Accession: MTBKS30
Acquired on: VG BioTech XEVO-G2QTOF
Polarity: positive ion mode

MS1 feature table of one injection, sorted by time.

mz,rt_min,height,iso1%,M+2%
210.157,4.22,7.0e2,-,-
1195.425,4.22,6.4e2,108,-
199.059,4.22,7.3e2,-,-
1203.474,4.23,9.7e2,-,-
606.264,4.23,5.5e2,-,-
318.068,4.23,1.0e3,-,-
449.236,4.23,7.0e2,-,-
1122.482,4.23,6.8e2,-,-
467.230,4.23,5.8e2,-,-
504.259,4.23,1.2e3,-,-
431.222,4.23,7.0e2,-,-
1067.480,4.24,6.4e2,50,-
265.166,4.24,6.2e2,-,-
193.161,4.24,5.7e2,-,-
591.277,4.24,9.5e2,-,-
283.169,4.24,1.2e3,-,-
480.125,4.24,9.7e2,-,-
1184.446,4.24,7.6e2,-,-
548.202,4.24,7.5e2,38,-
133.101,4.24,6.0e2,-,-
627.177,4.24,8.2e2,-,-
301.181,4.24,7.6e2,-,-
186.084,4.24,1.3e3,-,-
1103.494,4.24,1.2e3,-,-
1165.446,4.24,1.1e3,50,21
1183.445,4.25,1.4e3,-,-
609.298,4.25,8.8e2,-,-
1085.477,4.25,8.7e2,-,-
1122.505,4.25,1.4e3,54,-
431.221,4.25,6.6e2,-,-
1104.498,4.25,1.1e3,-,-
585.341,4.25,8.2e2,-,-
665.209,4.25,7.8e2,-,-
121.064,4.25,7.4e2,-,-
593.289,4.25,1.1e3,-,-
442.306,4.25,9.2e2,-,-
1067.469,4.25,6.8e2,-,-
1184.428,4.25,5.5e2,-,-
486.263,4.26,8.7e2,45,-
566.220,4.26,6.7e2,-,-
327.232,4.26,1.6e3,-,-
449.231,4.26,1.4e3,-,-
1103.483,4.26,1.1e3,-,-
168.072,4.26,7.1e2,-,-
626.174,4.26,1.7e3,38,-
405.281,4.26,1.6e3,-,-
140.079,4.26,1.0e3,-,-
585.346,4.26,7.9e2,-,-
1165.457,4.26,7.6e2,-,-
265.157,4.26,5.5e2,-,-
503.265,4.26,1.7e3,37,-
175.148,4.26,1.1e3,-,-
783.415,4.26,8.8e2,42,-
459.311,4.26,1.1e3,-,-
1184.455,4.27,7.4e2,-,-
622.370,4.27,1.1e3,-,-
309.221,4.27,9.7e2,-,-
1122.496,4.27,1.1e3,-,-
1104.485,4.27,6.3e2,-,-
193.159,4.27,1.4e3,-,-
641.157,4.27,7.4e2,-,-
952.260,4.27,7.2e2,-,-
593.297,4.27,1.8e3,41,-
585.210,4.27,9.9e2,-,-
1103.467,4.27,6.3e2,-,-
406.285,4.27,5.5e2,-,-
345.242,4.28,1.2e3,-,-
585.346,4.28,9.9e2,-,-
803.204,4.28,8.6e2,-,-
1169.414,4.28,8.0e2,-,-
641.148,4.28,7.0e2,-,-
858.373,4.28,5.8e2,-,-
506.263,4.28,5.7e2,-,-
609.291,4.28,1.5e3,-,-
604.351,4.28,8.8e2,-,-
225.149,4.28,7.5e2,-,-
449.226,4.28,5.9e2,-,-
952.273,4.29,6.9e2,-,-
528.224,4.29,5.8e2,-,-
449.240,4.29,5.5e2,-,-
405.283,4.29,8.0e2,-,-
742.410,4.29,6.4e2,-,-
621.354,4.29,1.1e3,-,-
510.213,4.29,8.8e2,-,-
151.112,4.29,1.4e3,11,-
741.418,4.29,8.5e2,-,-
741.404,4.30,1.1e3,-,-
611.309,4.30,9.9e2,-,-
562.196,4.30,7.4e2,44,-
381.140,4.30,9.2e2,-,-
381.133,4.30,7.8e2,-,-
963.270,4.30,5.8e2,-,-
528.220,4.30,6.1e2,-,-
641.148,4.30,5.7e2,-,-
466.190,4.31,5.9e2,-,-
526.216,4.31,9.5e2,-,-
1122.517,4.31,5.7e2,-,-
526.208,4.31,1.0e3,-,-
435.260,4.31,7.7e2,-,-
449.110,4.31,6.5e2,-,-
858.371,4.31,7.5e2,44,-
590.289,4.31,7.0e2,-,-
467.246,4.31,6.4e2,-,-
562.188,4.31,5.7e2,-,-
236.144,4.32,1.0e3,-,-
1169.395,4.32,7.8e2,59,-
466.184,4.32,7.6e2,-,-
303.125,4.32,1.3e3,-,-
254.154,4.32,1.3e3,-,-
1185.396,4.32,1.2e3,-,-
169.085,4.32,7.6e2,-,-
457.206,4.32,5.6e2,-,-
339.109,4.32,1.0e3,-,-
265.106,4.32,6.1e2,-,-
951.292,4.32,5.7e2,-,-
401.161,4.32,1.2e3,29,-
1186.382,4.32,7.2e2,-,-
625.288,4.32,1.8e3,-,-
453.264,4.32,1.2e3,29,-
647.315,4.32,7.0e2,-,-
283.170,4.33,5.7e2,-,-
753.331,4.33,1.1e3,-,-
406.210,4.33,5.8e2,-,-
239.179,4.33,6.2e2,-,-
254.159,4.33,8.4e2,-,-
158.962,4.33,7.7e2,-,-
647.303,4.33,5.8e2,-,-
626.290,4.33,1.0e3,-,-
1185.387,4.33,9.9e2,-,-
471.271,4.33,6.3e2,-,-
609.295,4.34,8.4e2,-,-
205.085,4.34,5.5e2,-,-
466.190,4.34,6.0e2,-,-
485.259,4.34,6.1e2,-,-
607.268,4.34,6.8e2,-,-
603.353,4.34,6.3e2,-,-
404.191,4.35,1.6e3,-,-
441.304,4.35,1.3e3,-,-
622.263,4.35,5.5e2,-,-
327.233,4.35,7.5e2,-,-
640.286,4.36,8.3e2,31,-
475.218,4.36,1.8e3,-,-
934.275,4.36,1.4e3,-,-
192.146,4.36,1.2e3,-,-
469.268,4.36,5.5e2,-,-
563.196,4.36,1.7e3,-,-
987.484,4.36,8.8e2,-,-
405.129,4.36,5.4e2,-,-
441.298,4.36,1.5e3,-,-
963.279,4.36,1.1e3,-,-
423.289,4.36,1.0e3,-,-
449.108,4.36,9.6e2,-,-
595.174,4.36,7.4e2,-,-
149.132,4.36,5.6e2,-,-
213.185,4.37,1.4e3,-,-
305.247,4.37,1.0e3,-,-
585.239,4.37,9.9e2,-,-
621.368,4.37,8.7e2,38,-
323.261,4.37,8.2e2,-,-
526.210,4.37,6.0e2,-,-
935.270,4.37,5.6e2,-,-
173.132,4.37,7.6e2,-,-
405.274,4.37,6.3e2,-,-
195.065,4.37,7.0e2,-,-
603.361,4.37,1.0e3,-,-
345.135,4.37,6.1e2,-,-
949.282,4.37,5.8e2,-,-
314.139,4.37,1.6e3,-,-
592.302,4.37,1.2e3,-,-
416.265,4.37,7.2e2,-,-
323.258,4.38,9.6e2,-,-
469.257,4.38,6.5e2,-,-
607.265,4.38,5.5e2,-,-
137.096,4.38,1.1e3,-,-
592.205,4.38,1.0e3,32,-
609.286,4.38,7.8e2,-,-
987.464,4.38,7.2e2,-,-
405.121,4.38,5.8e2,-,-
416.258,4.38,5.8e2,-,-
963.263,4.38,9.2e2,-,-
483.226,4.38,7.3e2,-,-
287.238,4.38,6.3e2,-,-
609.292,4.38,9.0e2,-,-
225.149,4.39,7.4e2,-,-
345.133,4.39,7.4e2,-,-
423.293,4.39,7.2e2,-,-
628.300,4.39,1.2e3,-,-
595.164,4.39,6.7e2,-,-
1037.505,4.39,8.2e2,-,-
285.186,4.39,7.4e2,-,-
585.230,4.39,7.2e2,-,-
287.058,4.39,1.0e3,-,-
933.287,4.39,8.2e2,-,-
457.204,4.39,9.4e2,-,-
963.282,4.39,6.6e2,50,-
483.237,4.40,1.4e3,33,-
285.183,4.40,7.7e2,-,-
207.137,4.40,6.0e2,-,-
737.331,4.40,1.0e3,-,-
441.304,4.40,7.4e2,-,-
199.060,4.40,7.2e2,-,-
325.111,4.40,6.9e2,-,-
595.174,4.40,6.3e2,-,-
465.219,4.40,5.4e2,-,-
267.172,4.40,8.9e2,-,-
1037.521,4.40,6.9e2,38,-
303.230,4.40,6.5e2,-,-
628.306,4.40,1.1e3,-,-
257.190,4.41,1.7e3,-,-
595.162,4.41,5.6e2,-,-
239.180,4.41,1.4e3,-,-
1037.489,4.41,5.5e2,-,-
169.086,4.41,1.4e3,-,-
217.082,4.41,8.3e2,-,-
610.287,4.41,8.1e2,-,-
267.176,4.41,7.3e2,-,-
567.239,4.41,5.9e2,-,-
377.166,4.41,1.3e3,30,-
738.351,4.41,9.2e2,-,-
375.240,4.41,6.6e2,-,-
737.334,4.42,6.3e2,-,-
739.345,4.42,5.8e2,-,-
609.294,4.42,7.4e2,-,-
207.065,4.42,5.8e2,-,-
350.150,4.42,6.0e2,-,-
583.228,4.42,5.4e2,-,-
753.328,4.42,1.9e3,-,-
375.235,4.42,5.7e2,-,-
339.107,4.43,1.2e3,-,-
192.146,4.43,8.0e2,-,-
590.274,4.43,7.3e2,-,-
368.161,4.43,1.3e3,-,-
567.236,4.43,7.1e2,-,-
622.265,4.43,6.9e2,-,-
590.282,4.43,5.9e2,-,-
624.301,4.43,7.9e2,-,-
163.148,4.43,6.6e2,-,-
251.128,4.43,5.9e2,-,-
753.318,4.43,1.5e3,52,26
640.277,4.43,5.5e2,-,-
210.156,4.44,1.8e3,-,-
409.162,4.44,1.4e3,-,-
207.140,4.44,6.8e2,-,-
787.208,4.44,7.0e2,-,-
604.243,4.44,7.0e2,-,-
416.264,4.44,1.3e3,-,-
213.183,4.44,8.4e2,-,-
151.112,4.44,7.2e2,-,-
936.282,4.44,7.6e2,-,-
372.210,4.44,9.1e2,-,-
625.153,4.44,9.0e2,32,-
964.256,4.44,5.8e2,-,-
588.251,4.44,5.5e2,-,-
610.300,4.45,1.7e3,-,-
622.270,4.45,6.2e2,-,-
225.148,4.45,7.1e2,-,-
173.132,4.45,5.5e2,-,-
457.212,4.45,6.3e2,-,-
611.303,4.45,5.6e2,-,-
964.284,4.45,9.7e2,-,-
207.137,4.45,7.0e2,-,-
1169.391,4.46,1.7e3,38,28
588.267,4.46,5.8e2,-,-
604.265,4.46,1.0e3,-,-
594.303,4.46,7.8e2,-,-
339.108,4.46,1.4e3,21,-
211.166,4.46,6.7e2,-,-
963.288,4.46,1.7e3,-,-
225.151,4.46,6.9e2,-,-
195.065,4.47,7.0e2,-,-
625.158,4.47,6.4e2,-,-
421.276,4.47,6.0e2,-,-
267.174,4.47,5.4e2,-,-
963.257,4.47,7.1e2,-,-
457.303,4.47,6.1e2,-,-
457.293,4.47,8.9e2,-,-
549.218,4.47,5.7e2,-,-
1169.399,4.47,9.9e2,72,-
594.295,4.47,6.5e2,-,-
416.261,4.48,8.2e2,-,-
935.251,4.48,6.2e2,-,-
590.267,4.49,7.1e2,-,-
963.272,4.49,7.9e2,-,-
211.170,4.49,1.4e3,-,-
225.144,4.49,6.7e2,-,-
485.249,4.49,6.4e2,-,-
711.266,4.49,1.1e3,-,-
303.233,4.49,8.0e2,-,-
111.019,4.49,6.6e2,-,-
365.142,4.49,5.6e2,-,-
137.096,4.49,9.0e2,-,-
225.148,4.50,7.3e2,-,-
457.202,4.50,6.3e2,-,-
460.215,4.50,7.1e2,-,-
195.063,4.50,5.7e2,-,-
583.224,4.50,1.0e3,-,-
591.287,4.50,9.4e2,-,-
423.291,4.50,6.8e2,-,-
787.212,4.50,1.2e3,-,-
577.303,4.51,1.9e3,-,-
934.291,4.51,6.7e2,-,-
461.228,4.51,5.5e2,-,-
577.315,4.51,1.0e3,42,-
739.335,4.51,9.2e2,-,-
738.351,4.51,5.6e2,-,-
787.190,4.51,6.8e2,-,-
594.307,4.51,1.8e3,-,-
563.204,4.51,6.4e2,-,-
788.207,4.51,5.8e2,-,-
441.298,4.52,6.8e2,27,-
622.275,4.52,1.4e3,-,-
158.961,4.52,9.3e2,-,-
460.226,4.52,1.7e3,-,-
578.303,4.52,7.2e2,-,-
119.085,4.52,9.7e2,-,-
135.116,4.53,1.6e3,-,-
227.164,4.53,5.6e2,-,-
212.172,4.53,8.2e2,-,-
589.269,4.53,7.8e2,-,-
423.283,4.53,6.0e2,-,-
563.195,4.54,1.1e3,-,-
621.262,4.54,9.9e2,-,-
738.324,4.54,5.8e2,-,-
740.357,4.54,1.0e3,-,-
194.160,4.54,6.2e2,-,-
741.340,4.54,5.6e2,-,-
577.294,4.54,9.7e2,-,-
610.300,4.54,1.8e3,44,-
591.274,4.54,1.3e3,-,-
567.223,4.54,9.5e2,38,-
610.288,4.54,1.3e3,-,-
411.179,4.54,7.0e2,-,-
738.350,4.54,1.5e3,-,-
735.320,4.55,6.0e2,60,-
996.495,4.55,1.7e3,-,-
810.351,4.55,9.7e2,-,-
1109.540,4.55,6.1e2,-,-
165.128,4.55,6.0e2,-,-
577.312,4.55,5.6e2,-,-
593.315,4.55,7.3e2,-,-
1163.456,4.55,1.2e3,45,24
551.235,4.55,6.1e2,-,-
996.514,4.55,1.2e3,48,29
589.262,4.55,6.5e2,-,-
628.283,4.56,8.3e2,-,-
625.799,4.56,7.1e2,-,-
401.157,4.56,6.7e2,-,-
771.336,4.56,5.7e2,-,-
285.629,4.56,9.8e2,-,-
738.352,4.56,1.1e3,-,-
1162.431,4.56,1.2e3,-,-
1179.047,4.56,5.7e2,40,-
591.289,4.57,9.2e2,-,-
294.635,4.57,1.0e3,40,-
810.362,4.57,9.9e2,-,-
1163.445,4.57,6.7e2,-,-
628.307,4.57,6.5e2,-,-
1224.504,4.57,1.6e3,80,-
1236.537,4.57,1.3e3,97,-
628.295,4.57,9.1e2,-,-
1236.020,4.57,7.2e2,-,-
924.399,4.57,6.6e2,-,-
1249.565,4.57,1.7e3,-,-
575.288,4.57,1.2e3,-,-
576.280,4.57,6.0e2,40,-
1227.528,4.57,5.5e2,-,-
1144.552,4.58,9.8e2,41,-
549.218,4.58,9.4e2,41,22
1142.511,4.58,8.5e2,-,-
1238.042,4.58,6.0e2,-,-
167.070,4.58,1.3e3,-,-
567.234,4.58,8.2e2,-,-
1236.520,4.58,8.6e2,-,-
576.290,4.58,7.6e2,-,-
1225.498,4.58,6.8e2,-,-
404.195,4.58,7.0e2,-,-
588.270,4.58,6.5e2,-,-
1143.515,4.58,5.8e2,-,-
1229.528,4.58,5.5e2,86,-
420.185,4.58,5.5e2,-,-
756.360,4.58,7.3e2,-,-
1226.519,4.58,6.0e2,33,-
1210.513,4.58,6.0e2,-,-
1142.579,4.58,5.8e2,-,-
810.361,4.58,9.0e2,-,-
1228.542,4.59,9.8e2,96,-
1142.531,4.59,6.7e2,-,-
439.202,4.59,1.1e3,-,-
1126.556,4.59,9.8e2,-,-
1212.575,4.59,6.6e2,-,-
1248.561,4.59,1.1e3,-,-
1221.567,4.59,1.0e3,-,-
287.138,4.59,8.4e2,-,-
1228.034,4.59,8.0e2,-,-
1127.539,4.59,7.0e2,-,-
1208.520,4.59,1.6e3,53,-
1220.051,4.59,9.5e2,169,-
283.168,4.59,7.6e2,-,-
1222.053,4.60,8.9e2,41,-
1126.514,4.60,6.7e2,-,-
